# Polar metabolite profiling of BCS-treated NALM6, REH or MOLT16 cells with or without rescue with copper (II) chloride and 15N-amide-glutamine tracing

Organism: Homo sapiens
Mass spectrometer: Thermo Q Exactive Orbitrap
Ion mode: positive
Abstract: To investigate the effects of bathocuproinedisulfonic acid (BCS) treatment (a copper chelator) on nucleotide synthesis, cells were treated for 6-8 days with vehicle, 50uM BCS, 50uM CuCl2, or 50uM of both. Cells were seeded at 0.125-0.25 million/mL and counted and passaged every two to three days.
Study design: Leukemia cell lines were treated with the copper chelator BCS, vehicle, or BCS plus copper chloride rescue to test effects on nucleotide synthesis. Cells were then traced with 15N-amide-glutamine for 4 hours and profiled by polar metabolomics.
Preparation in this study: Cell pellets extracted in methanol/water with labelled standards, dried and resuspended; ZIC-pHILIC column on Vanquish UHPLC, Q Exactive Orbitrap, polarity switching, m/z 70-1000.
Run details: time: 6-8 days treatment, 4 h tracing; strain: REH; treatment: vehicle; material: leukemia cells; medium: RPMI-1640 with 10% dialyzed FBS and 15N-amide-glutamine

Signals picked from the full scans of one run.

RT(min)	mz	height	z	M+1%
3.44	184.061	2.3e5	-	-
3.44	257.113	1.6e5	-	-
3.44	185.026	1.4e5	-	-
3.44	277.218	1.4e5	-	-
3.44	118.065	1.2e5	-	-
3.44	329.004	9.9e4	-	-
3.44	134.060	9.0e4	-	-
3.46	479.945	8.5e5	-	-
3.46	905.891	3.6e5	1	46
3.46	100.039	2.1e5	-	-
3.48	111.055	6.3e5	-	-
3.48	202.071	4.3e5	-	-
3.48	235.069	1.3e5	-	-
3.51	118.123	2.9e5	-	-
3.51	323.103	2.1e5	-	-
3.51	200.103	2.0e5	-	-
3.51	599.057	1.4e5	-	-
3.53	102.091	9.6e4	-	-
3.56	269.046	3.6e5	-	-
3.56	199.984	2.8e5	-	-
3.56	144.066	2.7e5	-	-
3.56	369.002	1.7e5	-	-
3.56	480.948	1.7e5	-	-
3.56	907.887	1.4e5	-	-
3.56	128.107	1.1e5	-	-
3.58	359.107	8.4e5	-	-
3.58	879.875	4.9e5	1	86
3.58	153.066	2.9e5	-	-
3.58	150.055	2.8e5	-	-
3.58	235.007	2.7e5	-	-
3.58	113.075	2.5e5	-	-
3.58	124.040	2.4e5	-	-
3.58	894.847	2.3e5	-	-
3.58	113.067	2.3e5	-	-
3.58	113.107	1.8e5	-	-
3.58	256.263	1.7e5	-	-
3.58	668.012	1.4e5	-	-
3.58	167.154	1.4e5	-	-
3.58	145.097	1.3e5	-	-
3.58	163.133	1.3e5	-	-
3.61	131.034	9.5e5	-	-
3.61	279.058	9.5e5	-	-
3.61	188.092	2.0e5	-	-
3.61	115.039	1.3e5	-	-
3.61	572.008	1.1e5	-	-
3.63	685.015	2.8e5	-	-
3.63	548.011	1.8e5	-	-
3.63	523.956	1.5e5	-	-
3.63	284.294	1.1e5	-	-
3.63	774.594	1.1e5	-	-
3.65	316.040	5.2e5	-	-
3.65	260.112	3.9e5	-	-
3.65	171.088	1.6e5	-	-
3.65	123.075	1.6e5	-	-
3.65	210.135	1.5e5	-	-
3.65	154.061	1.4e5	-	-
3.65	116.071	1.2e5	-	-
3.68	846.899	5.2e5	1	38
3.68	257.089	2.5e5	-	-
3.68	114.068	2.3e5	-	-
3.68	199.027	2.2e5	-	-
3.68	253.081	1.8e5	-	-
3.68	184.108	1.6e5	-	-
3.68	231.135	1.6e5	-	-
3.68	382.069	1.5e5	-	-
3.68	173.092	1.3e5	-	-
3.68	218.103	1.3e5	-	-
3.68	229.082	1.3e5	-	-
3.68	164.056	1.3e5	-	-
3.68	211.119	1.3e5	-	-
3.68	189.114	1.1e5	-	-
3.68	199.119	1.1e5	-	-
3.68	147.055	9.4e4	-	-
3.70	186.076	6.0e5	-	-
3.70	876.916	2.1e5	-	-
3.70	139.123	2.0e5	-	-
3.70	224.114	1.5e5	-	-
3.70	152.101	1.3e5	-	-
3.73	162.076	4.4e5	-	-
3.73	364.009	1.5e5	-	-
3.73	360.111	1.4e5	-	-
3.73	790.617	1.2e5	-	-
3.73	285.107	9.7e4	-	-
3.75	344.116	9.5e5	1	18
3.75	127.087	9.2e5	-	-
3.75	174.076	6.7e5	-	-
3.75	135.067	1.9e5	-	-
3.75	487.005	1.6e5	-	-
3.75	198.186	1.6e5	-	-
3.75	233.151	1.6e5	-	-
3.75	222.135	1.3e5	-	-
3.75	160.061	1.3e5	-	-
3.75	200.056	9.5e4	-	-
3.78	196.061	3.2e5	-	-
3.78	532.016	1.6e5	-	-
3.80	234.134	2.4e5	-	-
3.80	246.060	2.2e5	-	-
3.80	428.950	2.1e5	-	-
3.80	98.048	2.0e5	-	-
3.80	470.032	1.5e5	-	-
3.80	182.104	1.4e5	-	-
3.80	235.130	1.2e5	-	-
3.80	287.123	1.2e5	-	-
3.80	140.034	1.1e5	-	-
3.82	230.066	6.2e5	-	-
3.82	150.066	1.5e5	-	-
3.82	102.091	1.2e5	-	-
3.82	240.063	1.0e5	-	-
3.82	236.114	9.6e4	-	-
3.85	342.026	9.1e5	1	16
3.85	359.053	6.4e5	-	-
3.85	154.050	2.6e5	-	-
3.85	252.107	2.0e5	-	-
3.85	306.005	1.8e5	-	-
3.85	257.094	1.5e5	-	-
3.85	258.060	1.3e5	-	-
3.85	214.119	1.3e5	-	-
3.85	813.680	1.2e5	-	-
3.85	351.009	1.0e5	-	-
3.85	123.100	1.0e5	-	-
3.87	124.090	6.4e5	-	-
3.87	324.016	6.0e5	-	-
3.87	124.093	4.4e5	-	-
3.87	449.968	3.9e5	-	-
3.87	446.003	3.8e5	-	-
3.87	255.097	2.9e5	-	-
3.87	446.019	1.7e5	-	-
3.87	446.226	1.3e5	-	-
3.87	254.095	1.1e5	-	-
3.87	146.093	1.1e5	-	-
3.87	143.093	8.5e4	-	-
3.90	335.105	6.7e5	1	18
3.90	270.315	9.5e4	-	-
3.92	257.090	3.3e5	-	-
3.92	245.113	1.9e5	-	-
3.92	107.060	1.8e5	-	-
3.92	150.113	1.7e5	-	-
3.92	233.113	1.6e5	-	-
3.92	193.061	8.7e4	-	-
3.94	259.080	7.1e5	-	-
3.94	446.010	4.5e5	-	-
3.94	124.124	2.1e5	-	-
3.94	96.056	1.3e5	-	-
3.94	358.367	9.1e4	-	-
3.94	157.109	7.9e4	-	-
3.97	82.053	4.3e5	-	-
3.97	184.072	4.0e5	-	-
3.97	412.935	2.1e5	-	-
3.97	101.035	2.0e5	-	-
3.97	100.087	1.6e5	-	-
3.97	199.119	1.3e5	-	-
3.97	286.102	1.1e5	-	-
3.97	310.110	1.1e5	-	-
3.97	222.098	1.1e5	-	-
3.97	308.097	1.1e5	-	-
3.97	219.057	1.1e5	-	-
3.99	257.065	3.9e5	-	-
3.99	207.124	1.2e5	-	-
3.99	136.051	1.1e5	-	-
3.99	125.108	8.2e4	-	-
4.02	338.341	9.1e4	-	-
4.04	139.050	4.5e5	-	-
4.04	341.097	3.5e5	-	-
4.04	215.067	3.3e5	-	-
4.04	268.092	2.0e5	-	-
4.04	241.071	1.3e5	-	-
4.06	285.053	1.8e5	-	-
4.06	164.056	1.6e5	-	-
4.06	111.493	1.4e5	-	-
4.06	187.072	1.2e5	-	-
4.06	369.091	1.1e5	-	-
4.06	154.074	1.0e5	-	-
4.06	229.119	8.9e4	-	-
4.06	212.114	8.6e4	-	-
4.09	841.943	9.0e5	1	40
4.09	151.087	5.4e5	-	-
4.09	180.077	1.3e5	-	-
4.09	124.125	1.2e5	-	-
4.09	177.077	1.2e5	-	-
4.11	257.090	3.5e5	-	-
4.11	270.090	1.9e5	-	-
4.11	126.094	1.9e5	-	-
4.11	146.045	1.8e5	-	-
4.11	206.140	1.7e5	-	-
4.11	222.135	1.5e5	-	-
4.11	219.135	1.3e5	-	-
4.11	127.106	1.2e5	-	-
4.11	252.098	1.1e5	-	-
4.11	455.120	1.1e5	-	-
4.11	231.135	9.8e4	-	-
4.14	156.113	1.2e5	-	-
4.14	178.098	9.5e4	-	-
4.14	200.103	8.2e4	-	-
4.16	155.045	3.0e5	-	-
4.16	173.056	1.6e5	-	-
4.16	303.070	1.5e5	-	-
4.19	411.943	2.3e5	-	-
4.19	286.065	1.4e5	-	-
4.19	706.533	9.3e4	-	-
4.21	167.155	1.5e5	-	-
